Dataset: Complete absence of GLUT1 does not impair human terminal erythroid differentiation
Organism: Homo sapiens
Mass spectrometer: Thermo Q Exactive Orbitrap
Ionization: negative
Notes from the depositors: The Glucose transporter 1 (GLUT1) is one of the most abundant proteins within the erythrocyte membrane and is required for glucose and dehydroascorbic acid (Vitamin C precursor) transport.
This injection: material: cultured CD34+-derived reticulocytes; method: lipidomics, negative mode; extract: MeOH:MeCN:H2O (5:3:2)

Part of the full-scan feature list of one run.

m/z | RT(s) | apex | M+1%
209.104 | 2 | 8.7e3 | -
246.135 | 3 | 9.8e3 | -
893.156 | 3 | 1.2e4 | -
159.014 | 3 | 8.4e3 | -
158.089 | 5 | 9.6e3 | -
244.155 | 5 | 8.9e3 | -
141.054 | 5 | 1.2e4 | -
187.108 | 6 | 1.1e4 | -
282.146 | 6 | 8.9e3 | -
255.171 | 6 | 8.3e3 | -
198.088 | 6 | 1.3e4 | -
146.035 | 6 | 1.0e4 | -
346.056 | 7 | 1.1e4 | -
219.088 | 7 | 1.2e4 | -
200.129 | 7 | 1.2e4 | -
265.156 | 7 | 1.1e4 | -
227.093 | 8 | 9.7e3 | -
317.977 | 8 | 1.3e4 | -
314.078 | 8 | 1.1e4 | -
160.087 | 8 | 1.3e4 | -
298.047 | 8 | 1.1e4 | -
159.055 | 8 | 1.0e4 | -
278.184 | 8 | 9.4e3 | -
295.228 | 8 | 8.5e3 | -
191.128 | 9 | 1.1e4 | -
189.124 | 9 | 8.7e3 | -
209.104 | 9 | 1.2e4 | -
288.182 | 9 | 1.1e4 | -
244.155 | 9 | 8.4e3 | -
215.140 | 9 | 7.8e3 | -
134.060 | 10 | 9.9e3 | -
176.959 | 10 | 9.1e3 | -
255.172 | 10 | 8.2e3 | -
224.129 | 10 | 1.0e4 | -
175.133 | 10 | 1.0e4 | -
204.124 | 10 | 8.5e3 | -
143.990 | 11 | 1.1e4 | -
817.155 | 11 | 1.1e4 | -
150.889 | 11 | 1.0e4 | -
305.079 | 16 | 1.9e5 | -
549.952 | 17 | 1.8e5 | -
131.034 | 17 | 1.8e5 | -
436.946 | 18 | 1.9e5 | -
518.949 | 18 | 1.8e5 | -
438.894 | 18 | 1.8e5 | -
412.883 | 18 | 1.7e5 | -
517.046 | 18 | 1.4e5 | -
240.992 | 18 | 1.4e5 | -
345.016 | 19 | 1.8e5 | -
178.098 | 19 | 1.7e5 | -
263.097 | 19 | 1.1e5 | -
275.047 | 21 | 9.7e4 | -
243.160 | 22 | 1.4e5 | -
170.901 | 22 | 6.5e4 | -
176.082 | 22 | 6.5e4 | -
611.145 | 22 | 5.0e4 | -
359.080 | 22 | 6.2e4 | -
191.019 | 22 | 3.9e4 | -
206.093 | 22 | 3.5e4 | -
270.003 | 23 | 1.4e5 | -
199.133 | 23 | 1.2e5 | -
315.099 | 23 | 9.1e4 | -
562.906 | 23 | 5.5e4 | -
307.155 | 23 | 3.0e4 | -
209.060 | 23 | 3.0e4 | -
131.081 | 24 | 8.3e4 | -
181.097 | 24 | 7.3e4 | -
269.081 | 24 | 6.2e4 | -
221.066 | 24 | 5.9e4 | -
311.044 | 24 | 4.9e4 | -
241.073 | 24 | 4.5e4 | -
339.992 | 24 | 4.2e4 | -
205.109 | 24 | 4.1e4 | -
135.044 | 24 | 3.7e4 | -
224.140 | 24 | 3.7e4 | -
177.066 | 24 | 2.9e4 | -
305.069 | 24 | 2.8e4 | -
297.134 | 24 | 1.0e5 | -
322.069 | 24 | 7.6e4 | -
283.029 | 24 | 6.6e4 | -
194.045 | 24 | 5.3e4 | -
212.104 | 24 | 3.8e4 | -
159.975 | 24 | 3.7e4 | -
349.055 | 24 | 3.2e4 | -
239.129 | 24 | 3.1e4 | -
229.109 | 24 | 3.1e4 | -
210.124 | 24 | 2.9e4 | -
381.008 | 24 | 2.8e4 | -
193.065 | 24 | 2.5e4 | -
272.089 | 24 | 2.5e4 | -
158.938 | 25 | 1.1e5 | -
223.075 | 25 | 1.0e5 | -
211.133 | 25 | 8.8e4 | -
299.007 | 25 | 6.1e4 | -
264.158 | 25 | 5.8e4 | -
254.089 | 25 | 4.1e4 | -
316.979 | 25 | 4.1e4 | -
1026.164 | 25 | 3.2e4 | -
225.124 | 25 | 2.9e4 | -
191.082 | 25 | 2.6e4 | -
317.977 | 25 | 4.8e4 | -
208.109 | 25 | 3.7e4 | -
196.109 | 25 | 2.8e4 | -
621.929 | 25 | 2.7e4 | -
215.128 | 25 | 2.4e4 | -
192.077 | 25 | 2.4e4 | -
265.050 | 25 | 2.3e4 | -
267.066 | 26 | 1.4e5 | -
130.040 | 26 | 6.1e4 | -
151.050 | 26 | 5.4e4 | -
152.034 | 26 | 5.2e4 | -
197.093 | 26 | 4.9e4 | -
207.113 | 26 | 4.9e4 | -
166.098 | 26 | 4.7e4 | -
179.082 | 26 | 4.5e4 | -
501.304 | 26 | 3.9e4 | -
176.980 | 26 | 3.8e4 | -
188.082 | 26 | 3.7e4 | -
202.098 | 26 | 3.6e4 | -
220.109 | 26 | 3.5e4 | -
195.138 | 26 | 3.1e4 | -
189.039 | 26 | 2.5e4 | -
210.077 | 26 | 2.3e4 | -
129.091 | 26 | 2.0e5 | -
136.039 | 26 | 1.4e5 | -
192.958 | 26 | 5.1e4 | -
239.070 | 26 | 4.6e4 | -
163.075 | 26 | 4.1e4 | -
211.094 | 26 | 3.8e4 | -
141.091 | 26 | 3.7e4 | -
194.955 | 26 | 2.0e4 | -
166.061 | 26 | 1.8e4 | -
253.144 | 27 | 9.6e4 | -
207.139 | 27 | 2.4e4 | -
209.154 | 27 | 9.9e4 | -
251.129 | 27 | 4.0e4 | -
325.166 | 27 | 3.0e4 | -
168.113 | 27 | 1.8e4 | -
249.055 | 27 | 1.8e4 | -
213.149 | 28 | 1.6e5 | -
140.071 | 28 | 8.1e4 | -
155.070 | 28 | 3.2e4 | -
174.001 | 28 | 3.1e4 | -
206.943 | 28 | 2.7e4 | -
277.074 | 28 | 2.7e4 | -
150.066 | 28 | 1.2e5 | -
315.229 | 28 | 1.0e5 | 18
237.149 | 28 | 1.0e5 | -
180.923 | 28 | 6.4e4 | -
211.929 | 28 | 6.4e4 | -
168.002 | 28 | 6.0e4 | -
291.185 | 28 | 5.5e4 | -
341.077 | 28 | 5.0e4 | -
204.946 | 28 | 3.8e4 | -
257.151 | 28 | 2.2e4 | -
249.136 | 28 | 1.7e4 | -
303.121 | 29 | 1.8e5 | 15
151.039 | 29 | 8.2e4 | -
215.110 | 29 | 6.0e4 | -
236.140 | 29 | 5.3e4 | -
166.040 | 29 | 5.1e4 | -
177.128 | 29 | 4.0e4 | -
279.077 | 29 | 3.8e4 | -
150.008 | 29 | 3.1e4 | -
325.104 | 29 | 3.0e4 | -
197.100 | 29 | 2.7e4 | -
225.062 | 29 | 2.5e4 | -
242.051 | 29 | 2.5e4 | -
205.098 | 29 | 2.3e4 | -
628.347 | 29 | 2.3e4 | -
159.893 | 29 | 9.7e4 | -
243.100 | 29 | 6.0e4 | -
149.096 | 29 | 4.3e4 | -
255.208 | 29 | 3.5e4 | -
267.160 | 29 | 2.7e4 | -
214.144 | 29 | 2.2e4 | -
213.926 | 29 | 2.1e4 | -
245.106 | 29 | 1.8e4 | -
216.114 | 29 | 1.7e4 | -
257.240 | 29 | 1.7e4 | -
182.921 | 29 | 3.8e4 | -
177.102 | 29 | 2.4e4 | -
198.088 | 29 | 2.0e4 | -
275.069 | 29 | 1.3e4 | -
311.187 | 30 | 2.0e4 | -
157.051 | 30 | 1.3e4 | -
156.102 | 30 | 1.3e4 | -
162.892 | 30 | 1.5e5 | -
583.360 | 30 | 1.3e5 | 34
210.931 | 30 | 3.6e4 | -
366.109 | 30 | 3.3e4 | -
257.176 | 30 | 2.9e4 | -
178.977 | 30 | 1.8e4 | -
243.124 | 30 | 1.7e4 | -
223.039 | 30 | 1.7e4 | -
269.176 | 31 | 1.8e5 | 19
177.091 | 31 | 1.1e5 | -
160.892 | 31 | 9.9e4 | -
161.893 | 31 | 6.0e4 | -
138.018 | 31 | 3.6e4 | -
